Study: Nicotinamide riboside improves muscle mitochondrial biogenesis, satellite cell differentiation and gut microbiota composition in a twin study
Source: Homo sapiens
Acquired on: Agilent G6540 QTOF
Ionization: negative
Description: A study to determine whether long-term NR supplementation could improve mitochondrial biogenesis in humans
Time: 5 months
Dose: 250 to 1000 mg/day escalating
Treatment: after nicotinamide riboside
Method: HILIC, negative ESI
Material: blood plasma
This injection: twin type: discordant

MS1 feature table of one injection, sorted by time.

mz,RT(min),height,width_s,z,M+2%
905.008,12.02,9.9e2,18,-,-
791.000,12.02,9.4e2,13,-,-
266.992,12.02,8.9e2,7,-,-
450.993,12.03,1.3e3,20,-,-
600.998,12.03,1.1e3,44,-,-
413.000,12.03,1.1e3,10,-,-
406.991,12.03,1.1e3,6,-,-
436.999,12.03,1.0e3,3,-,-
825.002,12.03,9.6e2,15,-,-
827.006,12.03,9.4e2,10,-,-
887.004,12.04,1.1e3,24,-,-
370.993,12.04,1.0e3,9,-,-
751.002,12.04,9.8e2,6,-,-
307.002,12.04,9.2e2,4,-,-
849.006,12.04,9.2e2,37,-,-
961.008,12.04,8.9e2,27,-,-
679.003,12.05,1.2e3,15,-,-
558.999,12.05,1.2e3,31,-,-
923.008,12.05,9.4e2,26,-,-
903.007,12.05,9.3e2,21,-,-
272.992,12.05,8.4e2,4,-,-
673.000,12.06,1.2e3,46,-,-
757.004,12.06,1.2e3,42,-,-
867.008,12.06,9.8e2,23,-,-
815.007,12.06,9.3e2,37,-,-
797.000,12.06,8.6e2,15,-,-
1005.012,12.06,8.4e2,15,-,-
544.993,12.07,1.2e3,10,-,-
588.994,12.08,1.2e3,11,-,-
692.998,12.08,1.2e3,5,-,-
745.005,12.08,1.1e3,25,-,-
346.991,12.09,1.3e3,8,-,-
412.994,12.09,1.2e3,9,-,-
729.001,12.09,1.2e3,57,-,-
306.994,12.09,1.1e3,6,-,-
891.006,12.09,9.4e2,50,-,-
860.996,12.09,8.1e2,11,-,-
372.997,12.10,1.3e3,4,-,-
595.001,12.10,1.1e3,6,-,-
560.992,12.10,1.1e3,9,-,-
